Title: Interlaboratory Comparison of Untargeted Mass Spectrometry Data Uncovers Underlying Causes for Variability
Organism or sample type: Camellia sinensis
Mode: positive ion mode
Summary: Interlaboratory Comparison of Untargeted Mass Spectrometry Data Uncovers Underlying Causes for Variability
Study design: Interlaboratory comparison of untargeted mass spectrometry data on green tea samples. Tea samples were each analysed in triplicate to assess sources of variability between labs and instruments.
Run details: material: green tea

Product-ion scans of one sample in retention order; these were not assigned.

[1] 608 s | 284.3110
• 88.0767 — 100
• 268.9804 — 81
• 102.0923 — 78
• 240.2280 — 74
• 116.1091 — 32

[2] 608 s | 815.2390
• 355.0693 — 100
• 281.0508 — 39
• 356.0700 — 35
• 221.0842 — 22
• 357.0680 — 20
• 429.0890 — 11
• 341.0177 — 11
• 282.0523 — 10
• 415.0365 — 9
• 503.1080 — 8
• 147.0663 — 6
• 283.0488 — 6
• 813.5584 — 5
• 222.0849 — 5
• 430.0871 — 4
• 266.9974 — 4
• 504.1074 — 4
• 295.1041 — 4
• 358.0698 — 4
• 73.0468 — 4
• 207.0318 — 3
• 417.0357 — 3
• 416.0337 — 3
• 431.0829 — 3
• 591.4913 — 3
• 149.0457 — 3
• 342.0150 — 2
• 654.6030 — 2

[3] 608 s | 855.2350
• 283.0198 — 100
• 373.0976 — 50
• 357.0677 — 49

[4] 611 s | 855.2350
• 283.0204 — 100
• 357.0691 — 82
• 373.1019 — 77
• 374.0983 — 66
• 356.0690 — 59

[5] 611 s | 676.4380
• 676.4145 — 100
• 676.4910 — 3
• 675.4648 — 2
• 675.5381 — 2
• 676.5848 — 2
• 676.3375 — 1

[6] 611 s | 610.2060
• 355.0696 — 100
• 356.0703 — 39
• 221.0845 — 28
• 357.0685 — 24
• 281.0515 — 18
• 415.0370 — 6
• 222.0857 — 6
• 371.0995 — 5
• 282.0534 — 5
• 358.0706 — 5
• 489.0559 — 4
• 223.0831 — 4
• 266.9994 — 4
• 147.0657 — 3
• 416.0367 — 3
• 400.9840 — 3
• 578.1239 — 3
• 283.0473 — 3
• 490.0545 — 2
• 417.0340 — 2

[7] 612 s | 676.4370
• 676.4140 — 100
• 676.4949 — 3
• 675.4595 — 2
• 676.5903 — 2
• 675.5155 — 1
• 676.5403 — 1
• 675.5990 — 1

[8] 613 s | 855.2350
• 283.0195 — 100
• 373.0973 — 61

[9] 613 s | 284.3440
• 268.9803 — 100
• 240.2306 — 61

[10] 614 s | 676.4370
• 676.4135 — 100
• 676.4876 — 3
• 676.5799 — 2
• 675.5195 — 2
• 675.4438 — 2
• 675.4714 — 1
• 676.5253 — 1
• 676.3418 — 1
• 675.5535 — 1

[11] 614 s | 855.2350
• 283.0163 — 100
• 373.1006 — 82

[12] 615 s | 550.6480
• 313.1790 — 100
• 385.1796 — 82
• 511.4903 — 28

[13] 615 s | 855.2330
• 283.0180 — 100
• 853.4572 — 62
• 373.1002 — 61
• 357.0702 — 56

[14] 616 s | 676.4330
• 661.4384 — 100
• 117.0918 — 88
• 662.6050 — 82
• 71.8859 — 79
• 350.1642 — 77
• 175.1355 — 67

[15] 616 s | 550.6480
• 385.1802 — 100
• 313.1841 — 68
• 371.1663 — 42
• 511.4883 — 38
• 133.0868 — 27

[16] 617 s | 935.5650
• 839.5671 — 100
• 853.4531 — 70
• 840.5646 — 61
• 880.7449 — 48

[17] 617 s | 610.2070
• 355.0701 — 100
• 356.0715 — 32
• 221.0846 — 25
• 357.0681 — 22
• 281.0506 — 16
• 415.0362 — 7
• 222.0836 — 6
• 266.9995 — 5
• 400.9834 — 5
• 147.0655 — 4
• 282.0556 — 4
• 489.0561 — 4
• 358.0693 — 4
• 416.0389 — 3
• 371.1005 — 3
• 223.0825 — 3
• 283.0474 — 2

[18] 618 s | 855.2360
• 853.4507 — 100
• 283.0170 — 66
• 373.1010 — 45
• 357.0678 — 36
• 372.1047 — 34

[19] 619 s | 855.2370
• 853.4545 — 100
• 283.0215 — 44
• 771.4820 — 20
• 357.0771 — 20
• 87.9478 — 17
• 436.2963 — 16
• 373.1010 — 15

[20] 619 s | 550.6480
• 313.1799 — 100
• 385.1768 — 60
• 371.1622 — 25
• 89.0597 — 21
• 511.4035 — 20

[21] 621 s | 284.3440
• 268.9788 — 100
• 240.2321 — 89
• 102.0928 — 55

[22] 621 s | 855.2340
• 853.4584 — 100
• 283.0205 — 50
• 77.0148 — 39
• 226.0420 — 34
• 269.2413 — 31
• 138.1825 — 30
• 405.1803 — 29
• 357.0669 — 27
• 108.1251 — 26
• 853.5749 — 26
• 293.7779 — 25
• 225.7786 — 21
• 98.8923 — 20
• 86.0150 — 19
• 373.0981 — 18

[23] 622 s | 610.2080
• 355.0704 — 100
• 356.0704 — 35
• 221.0847 — 24
• 357.0685 — 23
• 281.0513 — 17
• 415.0371 — 6
• 222.0853 — 5
• 358.0694 — 5
• 282.0516 — 5
• 400.9837 — 5
• 489.0565 — 4
• 371.1015 — 4
• 266.9983 — 3
• 147.0656 — 3
• 417.0357 — 3
• 577.1266 — 2
• 223.0834 — 2
• 283.0480 — 2
• 416.0361 — 2

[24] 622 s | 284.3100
• 268.9780 — 100
• 116.1078 — 65

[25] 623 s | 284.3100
• 268.9796 — 100
• 210.0282 — 48
• 147.9968 — 32
• 240.2337 — 29
• 85.0993 — 28

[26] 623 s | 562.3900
• 423.2646 — 100
• 518.8409 — 61
• 503.2484 — 61
• 282.2720 — 57
• 300.2873 — 50
• 523.3412 — 42
• 367.1913 — 38
• 299.3049 — 37

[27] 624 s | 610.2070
• 355.0706 — 100
• 356.0700 — 36
• 221.0848 — 24
• 357.0686 — 22
• 281.0506 — 18
• 415.0389 — 6
• 222.0851 — 5
• 371.1025 — 4
• 358.0674 — 4
• 266.9996 — 4
• 400.9864 — 4
• 489.0563 — 4
• 147.0671 — 4
• 282.0530 — 3
• 223.0808 — 3
• 416.0380 — 3
• 283.0498 — 2
• 577.1271 — 2
• 417.0331 — 2
• 490.0581 — 2

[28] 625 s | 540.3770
• 371.1644 — 100
• 228.1250 — 75
• 185.1193 — 74
• 267.7602 — 74
• 67.9576 — 59
• 150.9840 — 50
• 210.9705 — 49
• 503.4639 — 48
• 196.0324 — 47

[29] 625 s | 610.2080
• 355.0701 — 100
• 356.0700 — 36
• 221.0848 — 25
• 357.0689 — 20
• 281.0514 — 18
• 415.0376 — 7
• 222.0855 — 6
• 358.0669 — 5
• 282.0522 — 4
• 489.0534 — 4
• 266.9987 — 4
• 371.1014 — 4
• 147.0659 — 4
• 400.9833 — 3
• 416.0388 — 3
• 223.0807 — 3
• 283.0492 — 3
• 577.1230 — 3

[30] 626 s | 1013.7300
• 927.6451 — 100
